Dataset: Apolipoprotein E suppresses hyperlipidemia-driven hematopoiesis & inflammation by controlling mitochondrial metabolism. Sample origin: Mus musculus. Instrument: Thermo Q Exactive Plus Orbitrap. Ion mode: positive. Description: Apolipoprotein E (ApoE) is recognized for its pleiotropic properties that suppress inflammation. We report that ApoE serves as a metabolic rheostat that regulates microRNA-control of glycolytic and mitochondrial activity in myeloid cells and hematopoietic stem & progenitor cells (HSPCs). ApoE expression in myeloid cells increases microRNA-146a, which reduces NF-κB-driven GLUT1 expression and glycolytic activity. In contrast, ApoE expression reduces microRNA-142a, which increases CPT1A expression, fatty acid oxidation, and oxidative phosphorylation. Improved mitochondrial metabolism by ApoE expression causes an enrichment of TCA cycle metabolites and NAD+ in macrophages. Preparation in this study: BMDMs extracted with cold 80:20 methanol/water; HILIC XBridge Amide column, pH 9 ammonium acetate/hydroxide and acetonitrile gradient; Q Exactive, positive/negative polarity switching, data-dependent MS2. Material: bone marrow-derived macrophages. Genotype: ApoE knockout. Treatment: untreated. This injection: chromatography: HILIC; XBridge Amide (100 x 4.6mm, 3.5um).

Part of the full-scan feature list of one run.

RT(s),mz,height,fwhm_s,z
312,153.0901,6.6e4,53,-
312,228.2320,6.4e4,94,-
312,314.3414,4.9e4,12,-
312,309.1102,4.1e4,52,-
312,144.0655,3.3e4,43,-
312,282.9798,3.0e4,34,-
314,136.9402,9.3e5,57,-
314,335.1056,5.7e5,28,1
314,152.0705,5.5e5,17,1
314,112.8957,2.9e5,53,-
314,96.9218,2.3e5,51,-
314,352.1322,2.2e5,26,1
314,373.0613,1.6e5,24,-
314,134.0600,9.8e4,17,-
314,331.0607,7.6e4,45,-
314,286.3101,6.6e4,15,-
314,234.9170,5.0e4,45,-
314,395.0431,4.8e4,24,-
314,171.0783,4.3e4,14,-
314,61.0399,3.5e4,59,-
314,223.1689,3.2e4,28,-
316,170.0780,2.6e5,12,-
316,217.0810,1.9e5,31,-
316,249.0289,1.3e5,31,-
316,176.0705,1.0e5,38,-
316,170.0885,7.4e4,22,-
316,66.0339,7.1e4,91,-
316,267.0062,5.4e4,48,-
316,124.0756,4.0e4,31,-
317,233.0549,2.8e5,31,-
317,836.5403,9.2e4,12,1
317,208.1645,7.5e4,34,-
317,187.1190,5.5e4,27,-
317,274.2375,3.6e4,57,-
317,241.0254,3.6e4,48,-
317,285.1309,3.5e4,45,-
317,313.1047,2.9e4,19,-
319,812.5416,1.0e5,10,1
319,838.5559,7.4e4,14,1
319,303.0964,5.6e4,40,-
319,840.5693,5.6e4,14,-
319,703.5723,4.7e4,21,-
319,315.0868,3.9e4,57,-
319,279.1200,3.8e4,43,-
319,235.0340,3.6e4,28,-
319,329.3159,3.5e4,9,-
319,517.3302,3.4e4,17,-
321,84.0573,1.1e5,14,-
321,208.1461,9.6e4,24,-
321,230.2477,4.1e4,24,-
321,402.0974,3.9e4,72,-
321,365.2428,3.8e4,12,-
321,276.2167,3.5e4,22,-
321,219.1742,3.2e4,10,-
321,75.0553,3.2e4,48,-
321,257.1379,3.0e4,22,-
323,83.0582,1.2e5,57,-
323,138.0913,7.4e4,41,-
323,245.0995,6.5e4,33,-
323,295.0939,6.1e4,43,-
323,235.0131,6.1e4,39,-
323,150.0549,5.2e4,22,-
323,200.0044,4.6e4,59,-
323,292.2036,4.0e4,26,-
323,790.5568,3.4e4,10,-
323,241.1432,3.4e4,40,-
323,293.1357,3.3e4,40,-
323,257.1494,3.2e4,33,-
323,151.0477,3.1e4,22,-
323,242.0230,3.0e4,36,-
324,83.0629,1.1e5,38,-
324,122.9643,6.9e4,53,-
324,161.0920,6.8e4,40,-
324,253.1409,6.3e4,33,-
324,146.1175,5.4e4,39,-
324,216.1594,4.4e4,27,-
324,221.0185,4.1e4,43,-
324,302.3050,3.8e4,31,-
324,81.0473,3.7e4,21,-
324,153.0633,3.6e4,36,-
324,145.1083,3.4e4,17,-
324,253.1045,3.2e4,36,-
324,207.0393,3.1e4,45,-
324,280.1210,3.1e4,33,-
324,79.9921,2.9e4,24,-
326,168.0655,2.5e5,24,-
326,219.0393,1.3e5,31,-
326,269.1147,4.5e4,36,-
326,300.9460,3.8e4,43,-
326,209.1528,3.5e4,24,-
326,289.0809,3.0e4,41,-
326,297.0734,3.0e4,50,-
328,524.3709,4.9e5,10,1
328,158.8432,1.1e5,38,-
328,156.8452,1.0e5,29,-
328,142.8692,9.8e4,27,-
328,140.8712,9.1e4,29,-
328,265.1159,9.0e4,39,-
328,208.1441,8.8e4,33,-
328,544.3394,7.5e4,10,-
328,219.0965,5.9e4,36,-
328,129.0658,5.7e4,33,-
328,466.3289,4.5e4,14,-
328,546.3528,4.2e4,9,-
328,562.3256,3.6e4,7,-
328,208.1675,3.3e4,26,-
328,176.1433,3.1e4,29,-
329,202.9692,2.5e5,53,-
329,281.0895,1.9e5,71,-
329,199.9989,1.8e5,115,-
329,246.2062,1.7e5,34,-
329,522.3553,1.4e5,10,1
329,138.9382,1.4e5,55,-
329,203.0653,1.0e5,31,-
329,213.1483,8.0e4,38,-
329,331.2043,4.5e4,12,-
329,261.0499,4.2e4,41,-
329,510.3546,4.1e4,7,-
329,281.0786,4.1e4,62,-
329,202.9941,4.0e4,59,-
329,197.0395,3.8e4,22,-
329,184.1120,3.7e4,40,-
329,311.1242,3.6e4,33,-
329,198.0105,3.3e4,45,-
329,285.1678,3.1e4,19,-
329,288.2277,2.9e4,19,-
331,252.1593,2.1e5,62,-
331,251.0774,1.0e5,34,-
331,161.9927,6.5e4,46,-
331,205.0235,6.3e4,24,-
331,304.2478,3.8e4,21,-
331,245.0550,3.5e4,38,-
331,231.0391,3.5e4,15,-
331,220.9976,3.5e4,15,-
331,205.0447,3.0e4,27,-
331,82.9449,3.0e4,27,-
333,496.3395,8.1e5,10,1
333,301.2847,1.1e5,14,-
333,80.9479,9.0e4,60,-
333,438.2976,8.7e4,10,-
333,235.0706,8.6e4,38,-
333,534.2958,6.3e4,9,-
333,376.3317,6.0e4,17,-
333,518.3208,5.0e4,10,-
333,121.9744,4.4e4,45,-
333,475.3250,3.3e4,36,-
333,64.0176,3.0e4,29,-
333,251.0445,2.9e4,43,-
335,199.0011,7.9e5,72,-
335,309.1264,7.2e5,27,1
335,146.0188,4.1e5,63,-
335,200.9966,2.9e5,74,-
335,83.0632,1.0e5,12,-
335,482.3599,1.0e5,9,-
335,206.0273,9.0e4,36,-
335,224.0880,9.0e4,62,-
335,278.9557,9.0e4,33,-
335,289.0332,6.1e4,24,-
335,166.0544,5.8e4,33,-
335,284.9720,5.4e4,36,-
335,196.9523,4.3e4,34,-
335,347.0823,4.1e4,31,-
335,288.0871,3.8e4,46,-
335,331.1726,3.7e4,48,-
335,268.9981,3.6e4,41,-
335,251.2118,3.2e4,24,-
335,375.0977,3.2e4,43,-
335,195.1377,3.1e4,19,-
336,186.9953,2.2e5,50,-
336,502.2923,1.7e5,10,1
336,199.0389,1.4e5,48,-
336,482.3237,1.1e5,10,-
336,150.1277,6.1e4,43,-
336,207.0029,5.6e4,26,-
336,285.2056,3.0e4,19,-
338,180.9781,4.6e4,21,-
338,244.2270,3.1e4,12,-
340,202.1880,1.2e5,10,-
340,208.1623,8.3e4,39,-
340,262.9777,4.5e4,34,-
340,247.0342,4.4e4,38,-
340,227.1041,4.3e4,65,-
340,208.1332,3.5e4,27,-
341,104.9923,8.7e5,57,-
341,222.0049,3.3e5,46,1
341,154.1226,2.8e5,14,-
341,218.9431,2.1e5,51,-
341,172.1463,2.1e5,15,-
341,140.0017,1.7e5,46,-
341,167.0485,1.5e5,48,-
341,287.1463,1.0e5,17,-
341,265.1787,6.1e4,12,-
341,185.0212,5.9e4,38,-
341,239.9774,5.7e4,45,-
341,377.2674,5.1e4,7,-
341,150.0583,4.8e4,17,-
341,331.1076,4.3e4,19,-
341,294.9289,3.9e4,22,-
341,184.0456,3.6e4,29,-
341,178.1226,3.3e4,43,-
343,171.1415,2.5e5,17,-
343,183.0614,1.9e5,48,-
343,237.9788,1.5e5,58,-
343,202.1723,1.1e5,10,-
343,208.0750,6.7e4,46,-
343,204.1230,5.4e4,10,-
343,262.9816,5.0e4,38,-
345,223.0581,8.2e4,46,-
347,641.5162,3.2e5,7,-
347,692.0609,2.6e5,12,-
347,636.8465,2.3e5,10,-
347,636.6244,2.2e5,14,3
347,686.4320,2.2e5,8,-
347,646.7418,2.2e5,10,-
347,641.4053,2.2e5,12,3
347,631.7319,2.2e5,10,-
347,675.4247,2.0e5,10,-
347,656.6359,2.0e5,12,-
347,664.4185,1.8e5,10,-
347,697.4383,1.8e5,10,-
347,725.0793,1.8e5,7,-
347,670.0469,1.7e5,7,-
347,641.8502,1.7e5,9,-
347,752.4678,1.6e5,17,-
347,703.3152,1.6e5,7,-
347,708.5687,1.5e5,7,-
347,714.1980,1.5e5,7,-
347,681.0525,1.5e5,10,-
347,675.5498,1.4e5,7,-
347,713.9458,1.4e5,8,-
347,697.5627,1.3e5,8,-
347,691.8106,1.3e5,10,-
347,647.9077,1.3e5,5,-
347,736.0863,1.3e5,12,-
347,719.5756,1.3e5,10,-
347,681.1779,1.3e5,8,-
347,626.8411,1.2e5,7,-
347,627.0637,1.2e5,9,-
347,691.9328,1.1e5,7,-
347,747.2175,1.0e5,7,-
347,240.0276,8.9e4,58,-
348,666.0861,5.2e5,9,-
348,675.7575,4.4e5,10,-
348,661.1946,4.3e5,9,-
348,671.0900,4.3e5,9,-
348,651.4117,4.3e5,7,-
348,685.6525,4.2e5,9,-
348,680.8717,4.1e5,9,-
348,675.8688,4.1e5,10,-
348,656.3023,4.0e5,10,-
348,670.8667,3.9e5,10,3
348,646.4084,3.9e5,7,-
348,695.4368,3.7e5,10,-
348,665.9756,3.7e5,9,-
348,670.9785,3.5e5,10,-
348,661.0829,3.5e5,9,3
348,656.1903,3.5e5,10,3
348,695.3246,3.2e5,10,3
348,690.4331,3.2e5,14,3
348,705.1080,3.1e5,10,3
348,651.3003,3.1e5,8,3
348,685.7640,3.1e5,10,-
348,641.6273,3.0e5,8,-
348,680.6493,3.0e5,9,3
348,705.3313,2.9e5,9,-
348,646.5191,2.8e5,9,-
348,709.9992,2.8e5,10,-
348,631.8429,2.7e5,7,-
348,666.4203,2.7e5,9,-
348,660.9727,2.5e5,9,3
348,676.0911,2.4e5,10,3
348,690.3221,2.4e5,9,3
348,661.5290,2.3e5,10,-
348,656.0791,2.3e5,12,3
348,665.8640,2.2e5,10,3
348,675.6453,2.1e5,10,3
348,666.3096,2.1e5,9,-
348,651.1887,2.1e5,10,3
348,646.2967,2.0e5,9,3
348,709.8892,1.9e5,7,3
348,708.6936,1.8e5,10,-
348,724.9548,1.8e5,9,-
348,685.9867,1.7e5,12,-
348,626.9517,1.7e5,9,-
348,702.9402,1.7e5,12,-
348,710.3344,1.6e5,10,-
348,631.9557,1.6e5,7,-
348,730.5806,1.5e5,7,-
348,741.4623,1.5e5,9,-
348,752.5926,1.5e5,10,-
348,746.9672,1.4e5,7,-
348,741.5893,1.4e5,10,-
348,703.0669,1.4e5,10,-
348,791.1147,1.4e5,17,-
348,651.7454,1.4e5,7,-
348,741.7152,1.4e5,7,-
348,730.4547,1.3e5,10,-
348,802.2491,1.2e5,9,-
348,752.7187,1.2e5,8,-
348,736.2076,1.2e5,7,-
348,763.4754,1.2e5,12,-
348,692.1847,1.2e5,10,-
348,636.9022,1.2e5,10,-
348,757.9717,1.2e5,10,-
348,747.0905,1.1e5,7,-
348,646.8536,1.1e5,14,-
348,758.0994,1.1e5,17,-
348,774.4838,1.0e5,14,-
348,736.4613,9.8e4,17,-
348,774.8592,8.8e4,12,-
348,788.4862,6.6e4,10,-
350,654.1127,4.7e5,9,-
350,695.5473,3.8e5,10,-
350,658.4151,3.7e5,9,2
350,649.8102,3.7e5,9,-
350,667.4205,3.6e5,9,1
350,645.4072,3.4e5,9,-
350,662.9181,3.4e5,9,-
350,690.5438,3.4e5,10,3
350,641.0048,3.2e5,10,-
350,700.3291,3.0e5,10,3
350,654.2132,3.0e5,9,-
350,649.6103,3.0e5,9,-
350,649.7102,2.9e5,9,-
350,700.2163,2.8e5,10,3
350,676.0240,2.8e5,10,2
350,658.7156,2.8e5,9,-
350,685.5413,2.7e5,10,3
350,676.3247,2.7e5,9,-
350,636.5014,2.7e5,10,-
350,649.9102,2.6e5,10,-
350,640.8040,2.5e5,9,-
350,710.1126,2.4e5,7,3
350,632.0995,2.2e5,7,-
350,641.1058,2.2e5,9,-
350,631.9988,2.1e5,10,-
350,680.6255,2.1e5,9,-
350,714.8920,2.1e5,10,3
350,715.1142,2.1e5,10,-
350,645.1060,2.1e5,10,2
350,671.5220,2.0e5,12,2
350,700.1045,1.9e5,10,3
350,670.7561,1.9e5,10,-
350,653.9121,1.8e5,12,-
350,729.6776,1.8e5,7,-
350,671.4236,1.7e5,9,-
350,632.4003,1.7e5,9,-
350,636.6018,1.6e5,7,-
350,724.8984,1.6e5,15,-
350,715.0033,1.5e5,14,-
350,734.6816,1.4e5,10,-
350,734.4590,1.3e5,21,-
350,715.4458,1.3e5,12,-
350,719.4505,1.3e5,12,3
350,695.8803,1.2e5,14,-
350,627.8966,1.1e5,9,-
350,796.6193,1.1e5,8,-
350,796.7426,1.0e5,10,-
350,708.3178,1.0e5,7,2
350,627.7971,9.2e4,9,-
350,663.4149,9.1e4,7,-
350,744.4654,8.7e4,10,-
350,813.1302,8.1e4,12,-
350,720.2273,7.2e4,15,-
352,658.5154,4.5e5,10,-
352,654.0128,4.2e5,9,-
352,667.3206,4.1e5,9,-
352,645.3074,4.0e5,9,-
352,671.7238,3.9e5,9,-
352,680.4276,3.7e5,9,3
352,640.9054,3.7e5,9,-
352,662.8183,3.6e5,9,-
352,671.8230,3.5e5,9,-
352,685.0298,3.4e5,9,-
352,663.0188,3.4e5,10,-
352,667.2202,3.4e5,9,-
352,658.6148,3.3e5,9,-
352,654.3127,3.3e5,9,-
352,684.9293,3.2e5,9,2
352,636.4018,3.2e5,12,3
352,645.5075,3.1e5,9,-
352,671.6218,3.1e5,10,2
352,676.2258,3.1e5,9,-
352,658.8162,3.1e5,7,-
352,663.1186,2.9e5,9,-
352,705.2200,2.8e5,12,-
352,667.5208,2.8e5,12,-
352,676.1246,2.8e5,10,-
352,689.4320,2.7e5,9,-
352,671.9232,2.7e5,10,-
352,680.7275,2.6e5,9,-
352,645.2077,2.6e5,10,-
352,693.7352,2.6e5,7,-
352,654.4138,2.5e5,9,-
352,640.7047,2.4e5,12,2
352,685.1300,2.3e5,7,-
352,658.3148,2.3e5,9,-
352,698.1378,2.0e5,7,-
352,689.2320,2.0e5,7,-
352,689.5337,1.9e5,9,-
